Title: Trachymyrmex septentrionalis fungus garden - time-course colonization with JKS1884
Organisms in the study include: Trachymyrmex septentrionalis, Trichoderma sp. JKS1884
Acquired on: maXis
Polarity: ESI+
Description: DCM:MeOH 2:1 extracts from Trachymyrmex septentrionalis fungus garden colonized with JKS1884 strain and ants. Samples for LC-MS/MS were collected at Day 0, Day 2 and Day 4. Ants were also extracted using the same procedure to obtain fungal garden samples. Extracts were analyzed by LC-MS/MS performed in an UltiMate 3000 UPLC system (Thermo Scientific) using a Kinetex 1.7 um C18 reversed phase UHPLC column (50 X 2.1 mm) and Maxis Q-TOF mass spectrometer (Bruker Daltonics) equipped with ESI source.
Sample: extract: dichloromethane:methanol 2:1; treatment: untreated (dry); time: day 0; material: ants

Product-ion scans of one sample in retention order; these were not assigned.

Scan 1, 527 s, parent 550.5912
• pico 550.5898 intens. 100
• pico 296.3283 intens. 11
• pico 267.2683 intens. 10
• pico 300.3239 intens. 4
• pico 298.3074 intens. 4
• pico 356.3874 intens. 3
• pico 534.5849 intens. 3
• pico 548.5975 intens. 3
• pico 282.2830 intens. 3
• pico 95.0915 intens. 3
• pico 284.3297 intens. 3
• pico 296.2566 intens. 2
• pico 357.3955 intens. 2
• pico 285.3271 intens. 2

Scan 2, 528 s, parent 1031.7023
• pico 943.6154 intens. 100
• pico 1031.7047 intens. 90
• pico 944.6208 intens. 57
• pico 253.0684 intens. 43
• pico 333.2007 intens. 35
• pico 365.2240 intens. 32
• pico 769.4857 intens. 32
• pico 617.3619 intens. 31
• pico 945.6121 intens. 29
• pico 667.4484 intens. 29
• pico 573.3484 intens. 27
• pico 655.3770 intens. 27
• pico 589.3257 intens. 26
• pico 531.3122 intens. 24

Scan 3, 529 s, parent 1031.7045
• pico 1031.7041 intens. 100
• pico 943.6208 intens. 79
• pico 944.6133 intens. 41
• pico 629.3659 intens. 29
• pico 717.4522 intens. 21
• pico 643.3811 intens. 19
• pico 945.6157 intens. 18
• pico 769.4725 intens. 17
• pico 783.5015 intens. 16
• pico 405.2233 intens. 16
• pico 505.2771 intens. 16
• pico 181.0498 intens. 15
• pico 1029.6772 intens. 14
• pico 617.3688 intens. 14

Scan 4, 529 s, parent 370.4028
• pico 370.4032 intens. 100
• pico 352.3925 intens. 26
• pico 368.4283 intens. 25
• pico 368.3895 intens. 12
• pico 298.3096 intens. 8
• pico 280.3073 intens. 8
• pico 282.3102 intens. 7
• pico 221.1010 intens. 6
• pico 353.4044 intens. 6
• pico 368.3249 intens. 5
• pico 177.1239 intens. 5
• pico 268.3010 intens. 5
• pico 256.2510 intens. 5
• pico 277.2363 intens. 5

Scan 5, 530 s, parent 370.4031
• pico 370.4031 intens. 100
• pico 368.3921 intens. 35
• pico 368.4226 intens. 21
• pico 352.3979 intens. 17
• pico 200.1999 intens. 14
• pico 284.2942 intens. 13
• pico 298.3047 intens. 12
• pico 282.3093 intens. 9
• pico 326.3511 intens. 7
• pico 353.4016 intens. 7
• pico 123.1255 intens. 6
• pico 181.0606 intens. 6
• pico 107.0520 intens. 6
• pico 367.3862 intens. 6

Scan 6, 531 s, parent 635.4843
• pico 547.3941 intens. 100
• pico 213.0732 intens. 84
• pico 395.2798 intens. 54
• pico 548.4019 intens. 43
• pico 635.4915 intens. 35
• pico 617.4688 intens. 21
• pico 519.4100 intens. 19
• pico 495.3635 intens. 19
• pico 618.4800 intens. 16
• pico 506.4065 intens. 15
• pico 110.0430 intens. 15
• pico 451.2980 intens. 13
• pico 214.0760 intens. 13
• pico 326.3749 intens. 13

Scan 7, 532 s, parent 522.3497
• pico 268.2980 intens. 100
• pico 296.3317 intens. 89
• pico 520.5756 intens. 35
• pico 239.2375 intens. 21
• pico 267.2720 intens. 18
• pico 297.3312 intens. 17
• pico 270.3145 intens. 16
• pico 328.3545 intens. 16
• pico 300.3290 intens. 15
• pico 352.3906 intens. 14
• pico 506.5615 intens. 14
• pico 267.2474 intens. 12
• pico 284.2968 intens. 11
• pico 123.1206 intens. 10

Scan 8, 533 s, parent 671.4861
• pico 184.0754 intens. 100
• pico 583.3951 intens. 35
• pico 584.3973 intens. 13
• pico 431.2762 intens. 12
• pico 418.2645 intens. 11
• pico 247.1379 intens. 10
• pico 671.4824 intens. 10
• pico 337.2755 intens. 9
• pico 209.1162 intens. 9
• pico 653.4871 intens. 9
• pico 432.2799 intens. 9
• pico 487.3368 intens. 8
• pico 335.2099 intens. 8
• pico 109.1067 intens. 8

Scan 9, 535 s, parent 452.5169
• pico 452.5164 intens. 100
• pico 300.3252 intens. 5
• pico 284.3325 intens. 3
• pico 169.1658 intens. 3
• pico 450.4904 intens. 2
• pico 137.1022 intens. 2
• pico 158.1044 intens. 2
• pico 341.3159 intens. 2
• pico 144.1763 intens. 2
• pico 301.3213 intens. 2
• pico 198.2300 intens. 2
• pico 391.2014 intens. 2
• pico 187.0480 intens. 2
• pico 200.2489 intens. 2

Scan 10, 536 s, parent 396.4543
• pico 396.4543 intens. 100
• pico 338.3855 intens. 11
• pico 380.3896 intens. 9
• pico 200.2385 intens. 5
• pico 284.3292 intens. 4
• pico 394.3989 intens. 3
• pico 228.2691 intens. 3
• pico 338.3366 intens. 3
• pico 268.2976 intens. 3
• pico 340.3981 intens. 3
• pico 143.0888 intens. 3
• pico 285.1987 intens. 3
• pico 357.3550 intens. 2
• pico 204.1874 intens. 2

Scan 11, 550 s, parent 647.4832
• pico 559.4037 intens. 100
• pico 211.0558 intens. 44
• pico 340.3885 intens. 43
• pico 276.2337 intens. 42
• pico 560.3994 intens. 39
• pico 178.1290 intens. 37
• pico 391.2595 intens. 36
• pico 281.1364 intens. 34
• pico 407.2771 intens. 34
• pico 518.4087 intens. 34
• pico 193.1318 intens. 29
• pico 282.2729 intens. 28
• pico 592.6861 intens. 28
• pico 244.2758 intens. 26

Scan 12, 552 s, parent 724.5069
• pico 206.1915 intens. 100
• pico 605.3751 intens. 27
• pico 234.2217 intens. 25
• pico 549.3125 intens. 23
• pico 661.4373 intens. 23
• pico 544.5099 intens. 19
• pico 679.4485 intens. 14
• pico 662.4406 intens. 13
• pico 606.3796 intens. 13
• pico 567.3199 intens. 12
• pico 207.1945 intens. 11
• pico 550.3157 intens. 10
• pico 493.2473 intens. 8
• pico 495.2674 intens. 8

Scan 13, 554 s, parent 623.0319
• pico 623.0314 intens. 100
• pico 540.0057 intens. 93
• pico 620.7061 intens. 39
• pico 477.9893 intens. 38
• pico 558.0158 intens. 35
• pico 475.9934 intens. 21
• pico 455.9871 intens. 21
• pico 393.9693 intens. 20
• pico 413.9756 intens. 16
• pico 415.9733 intens. 13
• pico 331.9527 intens. 11
• pico 541.0079 intens. 11
• pico 457.9841 intens. 6
• pico 289.9412 intens. 6

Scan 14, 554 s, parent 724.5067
• pico 206.1924 intens. 100
• pico 511.2562 intens. 66
• pico 567.3300 intens. 58
• pico 234.2219 intens. 44
• pico 549.3149 intens. 44
• pico 544.5067 intens. 40
• pico 623.3833 intens. 39
• pico 495.2617 intens. 35
• pico 662.4451 intens. 35
• pico 661.4402 intens. 35
• pico 605.3667 intens. 34
• pico 679.4432 intens. 29
• pico 267.2675 intens. 21
• pico 624.3953 intens. 21

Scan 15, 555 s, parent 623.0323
• pico 623.0315 intens. 100
• pico 540.0057 intens. 99
• pico 620.7053 intens. 41
• pico 477.9883 intens. 36
• pico 558.0168 intens. 30
• pico 393.9706 intens. 22
• pico 455.9833 intens. 19
• pico 475.9934 intens. 18
• pico 415.9713 intens. 13
• pico 413.9766 intens. 13
• pico 331.9531 intens. 13
• pico 541.0100 intens. 11
• pico 351.9592 intens. 10
• pico 457.9807 intens. 6

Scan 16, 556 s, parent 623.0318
• pico 623.0322 intens. 100
• pico 540.0053 intens. 86
• pico 620.7062 intens. 37
• pico 477.9877 intens. 36
• pico 558.0172 intens. 30
• pico 393.9703 intens. 23
• pico 475.9915 intens. 19
• pico 455.9882 intens. 16
• pico 415.9732 intens. 14
• pico 413.9771 intens. 12
• pico 331.9514 intens. 11
• pico 541.0079 intens. 9
• pico 351.9590 intens. 9
• pico 353.9551 intens. 6

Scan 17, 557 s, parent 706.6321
• pico 706.6290 intens. 100
• pico 551.3279 intens. 10
• pico 495.2625 intens. 9
• pico 607.3923 intens. 7
• pico 663.4475 intens. 4
• pico 661.4423 intens. 3
• pico 552.3360 intens. 3
• pico 109.1047 intens. 3
• pico 340.2912 intens. 3
• pico 496.2641 intens. 2
• pico 439.2128 intens. 2
• pico 223.1273 intens. 2
• pico 608.3928 intens. 2
• pico 647.3987 intens. 2

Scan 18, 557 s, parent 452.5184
• pico 452.5171 intens. 100
• pico 300.3238 intens. 75
• pico 301.3287 intens. 8
• pico 282.3097 intens. 4
• pico 284.3285 intens. 3
• pico 228.2718 intens. 3
• pico 283.3207 intens. 3
• pico 450.5259 intens. 3
• pico 134.1115 intens. 2
• pico 181.1631 intens. 2
• pico 393.3888 intens. 2
• pico 395.3947 intens. 2
• pico 366.3715 intens. 2
• pico 328.3558 intens. 2

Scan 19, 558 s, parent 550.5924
• pico 550.5905 intens. 100
• pico 356.3872 intens. 15
• pico 267.2657 intens. 15
• pico 296.3297 intens. 7
• pico 548.5964 intens. 6
• pico 284.3425 intens. 3
• pico 534.5687 intens. 3
• pico 95.0939 intens. 2
• pico 300.3087 intens. 2
• pico 294.3213 intens. 2
• pico 298.3398 intens. 2
• pico 297.3320 intens. 2
• pico 282.2868 intens. 2
• pico 535.6110 intens. 2

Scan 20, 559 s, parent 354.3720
• pico 354.3729 intens. 100
• pico 312.3631 intens. 1

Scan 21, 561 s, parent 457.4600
• pico 300.3236 intens. 100
• pico 301.3324 intens. 53
• pico 109.1042 intens. 33
• pico 454.5240 intens. 14
• pico 111.1219 intens. 14
• pico 123.1197 intens. 11
• pico 137.1369 intens. 11
• pico 338.3759 intens. 11
• pico 319.3425 intens. 10
• pico 124.1297 intens. 9
• pico 403.4199 intens. 8
• pico 151.1437 intens. 8
• pico 95.0899 intens. 7
• pico 113.1020 intens. 7

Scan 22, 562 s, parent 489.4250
• pico 489.4261 intens. 100
• pico 180.1759 intens. 13
• pico 487.3490 intens. 10
• pico 487.4077 intens. 9
• pico 131.0955 intens. 8
• pico 300.3232 intens. 6
• pico 159.0807 intens. 5
• pico 207.2083 intens. 5
• pico 155.0152 intens. 4
• pico 149.0950 intens. 4
• pico 297.2953 intens. 4
• pico 482.2132 intens. 4
• pico 124.0767 intens. 4
• pico 233.1852 intens. 4

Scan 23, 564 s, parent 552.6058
• pico 550.5888 intens. 100
• pico 552.6053 intens. 88
• pico 356.3864 intens. 17
• pico 267.2699 intens. 13
• pico 296.3320 intens. 13
• pico 138.1316 intens. 11
• pico 300.3214 intens. 7
• pico 298.3434 intens. 7
• pico 123.1204 intens. 6
• pico 284.3347 intens. 6
• pico 338.3861 intens. 5
• pico 297.3332 intens. 5
• pico 282.3131 intens. 4
• pico 534.5948 intens. 4

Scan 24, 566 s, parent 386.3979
• pico 284.3323 intens. 100
• pico 300.3260 intens. 83
• pico 282.3150 intens. 74
• pico 368.3908 intens. 16
• pico 285.3383 intens. 16
• pico 301.3285 intens. 15
• pico 283.3176 intens. 15
• pico 338.3731 intens. 11
• pico 339.3871 intens. 4
• pico 384.4170 intens. 4
• pico 225.0429 intens. 4
• pico 386.3953 intens. 4
• pico 328.3463 intens. 3
• pico 369.3913 intens. 3

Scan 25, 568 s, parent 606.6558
• pico 606.6543 intens. 100
• pico 296.3322 intens. 32
• pico 352.3982 intens. 13
• pico 353.3933 intens. 13
• pico 604.6803 intens. 9
• pico 267.2732 intens. 7
• pico 356.3908 intens. 7
• pico 328.3596 intens. 6
• pico 604.6239 intens. 6
• pico 282.2820 intens. 5
• pico 157.1645 intens. 5
• pico 297.3300 intens. 5
• pico 284.3266 intens. 5
• pico 352.3579 intens. 5

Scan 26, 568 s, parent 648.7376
• pico 648.7356 intens. 100
• pico 519.3685 intens. 37
• pico 646.7305 intens. 10
• pico 520.3629 intens. 8
• pico 207.0973 intens. 8
• pico 237.1028 intens. 6
• pico 208.1092 intens. 5
• pico 551.3213 intens. 5
• pico 521.3643 intens. 5
• pico 211.0589 intens. 5
• pico 592.6689 intens. 5
• pico 340.3740 intens. 5
• pico 169.1586 intens. 4
• pico 606.5920 intens. 4

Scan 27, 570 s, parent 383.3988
• pico 340.3914 intens. 100
• pico 340.3549 intens. 85
• pico 282.3134 intens. 67
• pico 338.3823 intens. 32
• pico 341.3593 intens. 21
• pico 95.0904 intens. 19
• pico 147.1119 intens. 18
• pico 131.1697 intens. 15
• pico 156.1827 intens. 15
• pico 158.1892 intens. 15
• pico 212.1150 intens. 15
• pico 283.3496 intens. 15
• pico 300.3232 intens. 15
• pico 314.3442 intens. 15

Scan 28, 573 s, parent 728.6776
• pico 282.2777 intens. 100
• pico 310.3097 intens. 81
• pico 208.2065 intens. 53
• pico 264.2677 intens. 46
• pico 710.6636 intens. 41
• pico 236.2389 intens. 40
• pico 692.6544 intens. 37
• pico 711.6692 intens. 36
• pico 292.2980 intens. 32
• pico 328.3181 intens. 32
• pico 283.2820 intens. 26
• pico 685.4313 intens. 20
• pico 252.2683 intens. 20
• pico 265.2587 intens. 19

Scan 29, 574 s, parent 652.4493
• pico 495.2653 intens. 100
• pico 551.3281 intens. 76
• pico 439.2002 intens. 51
• pico 496.2681 intens. 35
• pico 649.7419 intens. 28
• pico 552.3342 intens. 26
• pico 607.3897 intens. 20
• pico 383.1404 intens. 16
• pico 440.2038 intens. 16
• pico 650.7367 intens. 10
• pico 648.7344 intens. 9
• pico 384.1432 intens. 7
• pico 553.3245 intens. 6
• pico 608.3804 intens. 6

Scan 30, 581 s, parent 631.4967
• pico 474.3119 intens. 100
• pico 530.3730 intens. 62
• pico 475.3153 intens. 30
• pico 586.4364 intens. 27
• pico 418.2505 intens. 23
• pico 531.3781 intens. 18
• pico 587.4434 intens. 7
• pico 419.2509 intens. 7
• pico 476.3170 intens. 6
• pico 532.3826 intens. 3
• pico 362.1826 intens. 3
